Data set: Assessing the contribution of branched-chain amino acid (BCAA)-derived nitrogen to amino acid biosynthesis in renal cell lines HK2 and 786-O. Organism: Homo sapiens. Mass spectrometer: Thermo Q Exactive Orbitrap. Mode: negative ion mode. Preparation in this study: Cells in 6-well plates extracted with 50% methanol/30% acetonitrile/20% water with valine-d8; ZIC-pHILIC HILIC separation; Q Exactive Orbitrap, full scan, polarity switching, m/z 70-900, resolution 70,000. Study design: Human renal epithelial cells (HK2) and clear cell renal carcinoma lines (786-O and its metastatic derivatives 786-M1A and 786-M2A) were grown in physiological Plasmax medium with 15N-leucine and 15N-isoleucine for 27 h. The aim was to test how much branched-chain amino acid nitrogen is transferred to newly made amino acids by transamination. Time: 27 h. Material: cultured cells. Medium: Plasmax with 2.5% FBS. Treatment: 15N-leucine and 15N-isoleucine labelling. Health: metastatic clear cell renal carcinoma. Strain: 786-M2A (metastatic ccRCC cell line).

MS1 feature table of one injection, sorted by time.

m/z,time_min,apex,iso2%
545.009,8.96,6.3e4,-
125.006,8.98,8.5e5,-
163.999,8.98,7.3e5,-
357.939,8.98,1.7e5,-
668.028,8.98,1.5e5,-
306.075,8.98,1.2e5,-
197.975,8.98,1.1e5,-
479.922,8.98,7.5e4,-
366.107,8.98,6.0e4,-
486.020,8.98,6.0e4,-
126.011,9.00,6.6e5,-
123.992,9.00,5.1e5,-
102.056,9.00,3.9e5,-
79.957,9.00,3.3e5,-
123.999,9.00,2.5e5,-
382.047,9.00,1.7e5,-
135.081,9.00,1.6e5,-
124.045,9.00,1.4e5,-
123.969,9.00,1.4e5,-
624.064,9.00,1.1e5,-
102.064,9.00,9.7e4,-
273.007,9.00,6.0e4,-
499.050,9.02,2.3e5,-
335.094,9.02,1.9e5,-
134.061,9.02,1.9e5,-
646.047,9.02,1.6e5,-
106.980,9.02,1.5e5,-
396.017,9.02,1.0e5,-
401.945,9.02,7.8e4,-
749.077,9.02,6.0e4,-
558.979,9.02,5.4e4,-
99.008,9.02,5.3e4,-
124.011,9.04,5.3e5,102
125.004,9.04,4.5e5,-
207.989,9.04,2.6e5,-
543.014,9.04,2.5e5,-
124.016,9.04,2.1e5,-
367.104,9.04,1.7e5,-
242.103,9.04,1.3e5,-
113.060,9.04,7.6e4,-
214.070,9.04,6.8e4,-
521.032,9.06,2.6e5,21
310.996,9.06,2.3e5,-
123.997,9.06,2.2e5,-
124.018,9.06,2.0e5,-
91.040,9.06,8.5e4,-
124.003,9.08,8.8e5,-
214.832,9.08,4.7e5,-
299.968,9.08,3.2e5,-
152.035,9.08,2.4e5,-
457.992,9.08,1.5e5,-
278.980,9.08,9.9e4,-
185.081,9.08,9.0e4,-
121.029,9.11,8.3e5,-
123.993,9.11,6.4e5,-
124.003,9.11,6.1e5,-
124.013,9.11,4.6e5,-
124.023,9.11,3.6e5,-
298.971,9.11,3.5e5,-
418.000,9.11,3.3e5,-
124.014,9.11,3.2e5,-
124.025,9.11,1.2e5,-
123.968,9.11,1.2e5,-
347.102,9.11,1.1e5,-
219.163,9.11,9.5e4,-
523.963,9.11,9.0e4,-
507.148,9.11,6.9e4,-
219.140,9.11,6.6e4,-
286.977,9.11,6.1e4,-
124.021,9.13,5.3e5,-
85.029,9.13,2.4e5,-
564.995,9.13,2.1e5,-
453.926,9.13,1.1e5,-
711.992,9.13,1.1e5,-
177.091,9.13,9.5e4,-
94.977,9.13,5.7e4,-
89.024,9.15,5.5e5,-
376.967,9.15,1.5e5,-
78.919,9.15,1.2e5,-
247.981,9.15,1.1e5,-
418.190,9.15,9.3e4,-
229.971,9.15,7.2e4,-
75.008,9.15,7.1e4,-
219.207,9.15,5.7e4,-
604.987,9.15,5.7e4,-
194.048,9.15,5.4e4,-
670.960,9.15,5.1e4,-
130.050,9.17,7.4e5,-
416.960,9.17,8.9e4,-
206.010,9.17,8.5e4,-
419.203,9.17,5.3e4,-
218.010,9.17,5.3e4,-
223.108,9.17,5.1e4,-
436.112,9.19,2.2e5,-
180.812,9.19,1.2e5,-
273.882,9.19,5.1e4,-
129.092,9.21,5.0e5,-
90.971,9.21,4.9e5,-
126.011,9.21,3.6e5,-
87.008,9.21,1.7e5,-
269.963,9.21,1.5e5,-
298.989,9.21,7.0e4,-
239.022,9.21,5.1e4,-
162.959,9.23,1.3e5,-
335.935,9.23,1.1e5,-
116.928,9.26,7.4e5,-
310.901,9.26,1.3e5,-
292.891,9.26,7.9e4,-
277.047,9.26,7.7e4,-
174.961,9.26,7.6e4,-
188.939,9.26,6.8e4,-
222.764,9.26,5.3e4,-
375.927,9.26,5.1e4,-
89.024,9.28,7.1e5,-
101.024,9.28,3.7e5,-
119.035,9.28,2.4e5,-
313.930,9.28,2.0e5,-
78.919,9.28,1.6e5,-
151.039,9.28,1.5e5,-
261.977,9.28,8.1e4,-
357.141,9.28,5.1e4,-
179.055,9.30,8.7e5,-
113.024,9.30,4.4e5,-
235.953,9.30,2.8e5,-
76.970,9.30,2.8e5,-
143.034,9.30,2.0e5,-
233.923,9.30,1.5e5,-
146.965,9.30,1.2e5,-
228.931,9.30,1.0e5,-
120.045,9.30,7.5e4,-
95.013,9.30,5.9e4,-
374.093,9.30,5.4e4,-
138.019,9.32,7.3e5,-
417.187,9.32,2.4e5,-
359.119,9.32,1.7e5,-
252.883,9.32,1.1e5,-
254.881,9.32,9.5e4,-
168.049,9.32,9.0e4,-
192.911,9.32,8.2e4,-
286.911,9.32,7.2e4,-
265.147,9.32,6.7e4,-
196.903,9.32,6.2e4,-
310.113,9.34,5.8e5,-
170.996,9.34,5.5e5,-
173.957,9.34,5.0e5,-
268.103,9.34,1.6e5,-
149.045,9.34,1.2e5,-
117.928,9.34,1.1e5,-
155.946,9.34,1.1e5,-
234.921,9.34,1.1e5,-
260.128,9.34,8.7e4,-
199.133,9.34,6.2e4,-
299.041,9.34,5.2e4,-
174.954,9.36,3.7e5,-
258.008,9.36,1.3e5,-
304.015,9.36,9.4e4,-
196.053,9.36,6.1e4,-
298.000,9.36,5.5e4,-
134.894,9.36,5.1e4,-
301.058,9.38,3.3e5,-
262.005,9.38,1.8e5,-
159.066,9.38,1.4e5,-
283.101,9.38,6.6e4,-
371.065,9.38,6.3e4,-
406.003,9.38,5.9e4,-
330.170,9.38,5.3e4,-
187.097,9.38,5.2e4,-
361.006,9.38,5.2e4,-
277.058,9.40,3.8e5,-
192.036,9.40,1.8e5,-
215.092,9.40,9.8e4,-
219.186,9.40,9.1e4,-
109.052,9.40,8.3e4,-
279.076,9.40,6.4e4,-
327.076,9.40,5.9e4,-
283.029,9.40,5.9e4,-
430.109,9.40,5.5e4,-
89.037,9.42,5.3e5,-
188.092,9.42,2.7e5,-
154.068,9.42,2.1e5,-
349.161,9.42,1.8e5,-
145.123,9.42,1.5e5,-
154.041,9.42,1.5e5,-
115.920,9.42,1.2e5,-
127.040,9.42,6.0e4,-
307.165,9.42,5.3e4,-
328.026,9.45,6.6e5,-
154.054,9.45,2.4e5,-
127.076,9.45,1.6e5,-
271.101,9.45,1.2e5,-
394.145,9.45,9.9e4,-
436.164,9.45,9.1e4,-
201.076,9.45,8.1e4,-
154.077,9.45,7.5e4,-
173.081,9.45,5.9e4,-
310.125,9.47,6.8e5,-
103.999,9.47,6.0e5,-
540.215,9.47,1.6e5,-
281.150,9.47,1.3e5,-
341.149,9.47,1.3e5,-
